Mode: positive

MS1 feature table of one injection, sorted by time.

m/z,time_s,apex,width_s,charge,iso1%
129.024,102,1.3e1,3,-,-
229.160,103,1.3e1,5,-,-
114.974,103,1.1e1,4,-,-
348.067,104,1.9e1,5,-,-
117.936,104,1.2e1,9,-,-
307.080,104,1.8e1,10,-,-
170.083,106,2.7e1,6,-,-
360.147,106,1.1e1,4,-,-
160.110,107,1.0e1,3,-,-
145.960,107,1.0e1,5,-,-
121.067,108,4.5e1,6,-,-
182.086,108,3.8e1,4,-,-
158.007,108,1.1e1,4,-,-
514.131,108,5.1e1,2,-,-
696.077,108,2.0e1,4,-,-
115.038,108,1.0e1,9,-,-
385.085,109,3.1e1,3,-,-
538.127,109,2.4e1,3,-,-
190.077,109,1.4e1,5,-,-
338.093,109,9.1e0,4,-,-
141.964,109,4.8e1,6,-,-
130.969,109,3.4e1,15,-,-
346.063,109,1.4e1,3,-,-
148.060,109,1.3e1,5,-,-
219.137,109,1.1e1,2,-,-
292.022,110,1.2e1,5,-,-
229.157,111,4.4e1,9,-,-
241.158,111,3.1e1,3,-,-
186.960,111,1.6e1,5,-,-
130.971,112,2.5e1,4,-,-
409.090,112,1.8e1,3,-,-
298.571,113,3.0e1,4,-,-
486.119,113,1.2e1,3,-,-
610.188,113,1.0e1,5,-,-
119.050,113,4.3e1,3,-,-
217.956,113,2.4e1,3,1,26
275.569,113,1.8e1,4,-,-
189.959,114,3.4e1,4,-,-
290.988,114,3.1e1,4,-,-
290.135,114,1.5e1,4,-,-
143.120,114,1.0e1,2,-,-
213.982,115,1.9e1,3,-,-
189.126,115,2.8e1,3,-,-
188.061,115,2.0e1,5,-,-
233.155,116,3.3e1,2,-,-
142.051,116,2.4e1,3,-,-
169.015,117,4.5e1,5,-,-
114.973,117,1.4e1,5,-,-
186.963,118,1.7e1,4,-,-
241.156,120,3.3e1,5,-,-
307.085,120,2.1e1,5,-,-
649.223,121,1.0e1,4,-,-
229.154,121,3.4e1,4,-,-
116.073,122,2.5e1,6,-,-
186.082,124,2.4e1,3,-,-
229.159,125,2.1e1,5,-,-
158.008,126,1.8e1,11,-,-
145.934,126,1.5e1,12,-,-
113.968,127,4.5e1,6,-,-
130.970,127,3.5e1,11,-,-
141.962,128,5.1e1,19,-,-
116.055,128,1.1e1,4,-,-
384.017,129,1.7e1,3,-,-
422.114,129,1.6e1,3,-,-
203.142,130,1.9e1,3,-,-
241.162,130,1.5e1,2,-,-
113.965,131,4.7e1,11,-,-
568.140,132,3.3e1,3,-,-
221.095,132,1.9e1,4,-,-
130.968,132,4.1e1,10,-,-
203.085,132,2.1e1,3,-,-
111.023,133,1.4e1,6,-,-
160.081,136,5.3e1,3,-,-
323.064,136,1.3e1,4,-,-
111.017,138,1.5e1,2,-,-
109.029,138,1.2e1,3,-,-
128.953,142,4.4e1,41,-,-
179.054,142,2.3e1,5,-,-
374.117,142,2.0e1,3,-,-
111.024,142,1.8e1,14,-,-
217.159,144,4.3e1,2,-,-
307.082,144,1.0e1,4,-,-
102.015,145,1.3e1,3,-,-
328.204,145,3.9e1,2,-,-
114.974,146,1.4e1,6,-,-
145.934,146,1.1e1,5,-,-
321.098,146,1.8e1,2,-,-
169.051,147,3.3e1,4,-,-
186.961,147,2.7e1,8,-,-
112.960,147,1.0e1,4,-,-
130.970,150,4.4e1,20,-,-
111.020,150,1.8e1,6,-,-
116.075,151,2.1e1,3,-,-
322.215,153,3.4e1,3,-,-
107.053,153,2.8e1,3,-,-
434.163,153,2.5e1,4,-,-
452.174,153,1.6e1,3,-,-
348.174,155,1.0e1,3,-,-
434.159,156,4.7e1,3,-,-
368.101,157,5.5e1,2,-,-
206.047,157,2.0e1,4,-,-
114.975,157,1.1e1,6,-,-
158.007,159,2.3e1,46,-,-
157.134,159,1.6e1,4,-,-
203.146,160,4.2e1,3,-,-
370.002,160,3.9e1,4,-,-
145.932,161,1.2e1,5,-,-
154.984,162,1.4e1,3,-,-
308.095,162,5.4e1,2,-,-
422.162,162,2.7e1,4,-,-
114.971,162,1.1e1,11,-,-
242.100,163,2.8e1,3,-,-
304.192,163,1.2e1,3,-,-
115.966,163,1.1e1,6,-,-
112.957,163,1.0e1,6,-,-
331.199,164,9.9e0,3,-,-
505.219,164,1.2e1,3,-,-
130.970,166,5.0e1,32,-,-
308.093,166,3.9e1,3,-,-
260.166,167,3.4e1,4,-,-
322.213,167,3.0e1,3,-,-
243.140,167,1.8e1,3,-,-
111.021,168,2.3e1,13,-,-
114.978,168,1.2e1,5,-,-
186.959,169,2.8e1,10,-,-
112.960,169,1.3e1,6,-,-
177.058,170,1.0e1,5,-,-
219.055,171,1.5e1,3,-,-
132.104,171,2.4e1,4,-,-
130.968,172,3.6e1,4,1,11
111.983,173,1.4e1,4,-,-
141.962,173,3.6e1,80,-,-
111.025,174,2.1e1,4,-,-
360.214,175,2.1e1,4,-,-
130.011,176,1.4e1,10,-,-
141.960,176,3.4e1,10,-,-
112.021,177,1.3e1,4,-,-
159.961,178,1.0e1,5,-,-
186.962,179,2.7e1,8,-,-
235.063,179,1.3e1,3,-,-
102.016,180,1.5e1,4,-,-
229.159,180,1.6e1,4,-,-
373.243,182,1.6e1,2,-,-
261.136,182,1.1e1,4,-,-
128.953,183,4.4e1,22,-,-
502.122,184,2.5e1,4,-,-
112.017,184,1.0e1,5,-,-
231.173,185,5.3e1,3,-,-
186.958,185,2.6e1,3,-,-
145.932,186,1.2e1,10,-,-
235.147,186,5.5e1,4,-,-
229.160,186,5.3e1,5,-,-
115.966,186,1.2e1,7,-,-
114.974,187,1.0e1,8,-,-
230.159,187,1.1e1,4,-,-
186.962,188,2.1e1,3,-,-
265.156,188,2.9e1,3,-,-
159.965,189,1.0e1,5,-,-
110.021,192,1.2e1,3,-,-
353.091,194,3.5e1,2,-,-
443.032,194,1.7e1,3,1,29
140.049,194,1.7e1,3,-,-
376.174,194,1.4e1,3,-,-
186.955,195,2.3e1,4,-,-
166.089,195,1.5e1,3,-,-
114.972,195,1.3e1,5,-,-
177.061,195,1.0e1,3,-,-
102.015,195,1.4e1,6,-,-
562.252,196,4.4e1,2,-,-
145.936,196,1.5e1,5,-,-
130.968,196,4.6e1,5,-,-
130.013,197,1.2e1,6,-,-
115.969,197,1.0e1,7,-,-
338.087,198,3.1e1,4,-,-
338.093,198,3.3e1,3,-,-
158.007,198,2.5e1,5,-,-
110.018,199,1.1e1,7,-,-
171.067,199,1.5e1,3,-,-
283.177,200,1.4e1,3,-,-
261.148,200,5.5e1,3,-,-
757.210,200,2.8e1,3,-,-
114.975,200,1.2e1,6,-,-
130.970,201,4.4e1,20,-,-
596.335,201,2.0e1,4,-,-
145.937,202,1.2e1,4,-,-
114.095,203,1.7e1,4,-,-
130.973,203,4.1e1,4,-,-
182.978,203,1.0e1,5,-,-
599.163,204,2.7e1,5,-,-
112.018,204,1.3e1,8,-,-
186.960,205,3.0e1,20,-,-
341.135,205,9.8e0,4,-,-
158.006,205,2.7e1,7,-,-
130.009,205,1.5e1,10,-,-
110.020,206,1.4e1,4,-,-
259.115,207,1.6e1,7,-,-
139.025,207,1.2e1,5,-,-
147.046,207,1.1e1,4,-,-
113.963,209,4.7e1,8,-,-
111.021,210,3.5e1,34,-,-
